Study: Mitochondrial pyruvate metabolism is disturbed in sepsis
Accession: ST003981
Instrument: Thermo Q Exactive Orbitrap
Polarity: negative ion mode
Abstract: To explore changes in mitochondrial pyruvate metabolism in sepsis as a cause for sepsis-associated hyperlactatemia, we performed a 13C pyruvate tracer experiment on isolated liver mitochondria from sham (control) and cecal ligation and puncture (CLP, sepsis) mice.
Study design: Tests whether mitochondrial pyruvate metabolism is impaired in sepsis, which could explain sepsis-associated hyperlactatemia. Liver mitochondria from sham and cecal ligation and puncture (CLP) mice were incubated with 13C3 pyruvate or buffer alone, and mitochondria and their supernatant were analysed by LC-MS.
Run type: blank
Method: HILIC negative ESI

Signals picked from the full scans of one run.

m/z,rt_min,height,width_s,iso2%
224.129,23.37,2.1e7,30,-
296.185,23.37,1.8e7,38,-
467.312,23.37,2.2e6,30,-
355.193,23.37,1.7e6,23,-
181.074,23.37,1.5e6,20,-
236.092,23.37,1.2e6,22,-
199.134,23.39,4.5e6,27,-
340.175,23.39,2.8e6,58,-
267.147,23.39,1.4e6,26,-
117.056,23.40,3.7e6,23,-
157.106,23.40,3.3e6,57,-
196.098,23.41,1.6e7,17,-
279.207,23.42,2.2e6,27,-
597.449,23.42,1.4e6,22,-
208.153,23.42,1.2e6,42,-
212.165,23.43,2.2e7,44,-
341.214,23.43,1.1e7,80,-
187.097,23.43,4.6e6,17,-
306.170,23.43,1.2e6,33,-
295.201,23.44,4.4e6,22,-
213.078,23.44,2.0e6,6,-
287.168,23.44,1.2e6,48,-
397.306,23.44,1.2e6,44,-
230.139,23.45,5.6e6,15,-
344.169,23.45,2.8e6,38,-
169.017,23.45,1.2e6,56,-
273.189,23.45,1.1e6,46,-
287.197,23.46,2.9e6,47,-
253.155,23.47,2.3e7,24,-
199.097,23.47,5.2e6,15,-
236.129,23.47,2.6e6,55,-
581.454,23.47,1.6e6,23,-
127.113,23.48,1.1e7,15,-
294.981,23.50,2.2e6,11,-
412.325,23.50,1.5e6,26,-
356.169,23.50,1.5e6,26,-
207.150,23.51,8.4e6,43,-
283.103,23.51,6.1e6,64,-
230.986,23.51,3.3e6,11,-
223.082,23.51,2.9e6,58,-
253.191,23.51,1.9e6,44,-
219.102,23.51,1.8e6,21,-
513.427,23.51,1.5e6,19,-
565.459,23.51,1.4e6,21,-
213.169,23.52,2.9e6,44,-
213.124,23.52,2.2e6,18,-
273.181,23.52,2.1e6,19,-
329.214,23.52,1.2e6,34,-
265.131,23.52,2.7e6,21,-
316.211,23.52,2.0e6,45,-
274.201,23.53,5.1e6,55,-
355.222,23.53,2.1e6,23,-
283.165,23.53,1.6e6,38,-
286.165,23.54,7.1e6,52,-
411.322,23.54,5.9e6,29,-
271.084,23.54,4.8e6,57,-
343.185,23.54,4.7e6,18,-
255.072,23.54,2.3e6,58,-
331.149,23.54,1.6e6,30,-
302.260,23.54,1.3e6,23,-
163.113,23.55,1.5e6,11,-
209.067,23.56,1.7e7,56,-
208.098,23.56,6.3e6,19,-
142.095,23.56,4.0e6,29,-
181.123,23.56,2.9e6,23,-
221.081,23.56,1.5e6,17,-
268.191,23.57,1.0e7,27,-
284.113,23.57,2.3e6,13,-
264.160,23.57,2.2e6,38,-
215.148,23.57,1.9e6,26,-
257.150,23.57,1.7e6,46,-
252.123,23.58,4.3e6,47,-
278.175,23.58,3.7e6,25,-
510.329,23.58,3.1e6,23,-
271.129,23.58,1.9e6,14,-
358.185,23.58,1.4e6,108,-
183.139,23.58,1.3e6,22,-
328.211,23.59,6.5e6,34,-
330.227,23.59,5.5e6,44,-
385.269,23.59,2.2e6,22,-
541.422,23.59,1.9e6,17,-
270.087,23.60,7.5e6,59,-
270.207,23.60,4.0e6,45,-
525.427,23.60,3.5e6,19,-
357.237,23.60,2.4e6,33,-
269.194,23.60,1.9e6,26,-
123.082,23.61,6.7e6,24,-
182.118,23.61,5.7e6,43,-
250.180,23.61,2.6e6,43,-
223.153,23.61,1.7e6,33,-
168.139,23.62,7.0e6,25,-
225.113,23.62,3.1e6,27,-
155.108,23.62,1.1e6,34,-
282.170,23.63,1.2e7,44,-
252.087,23.63,3.6e6,10,-
264.123,23.63,2.9e6,23,-
224.165,23.65,7.7e6,15,-
274.129,23.66,1.0e7,29,-
494.333,23.66,5.0e6,25,-
339.300,23.66,3.7e6,21,-
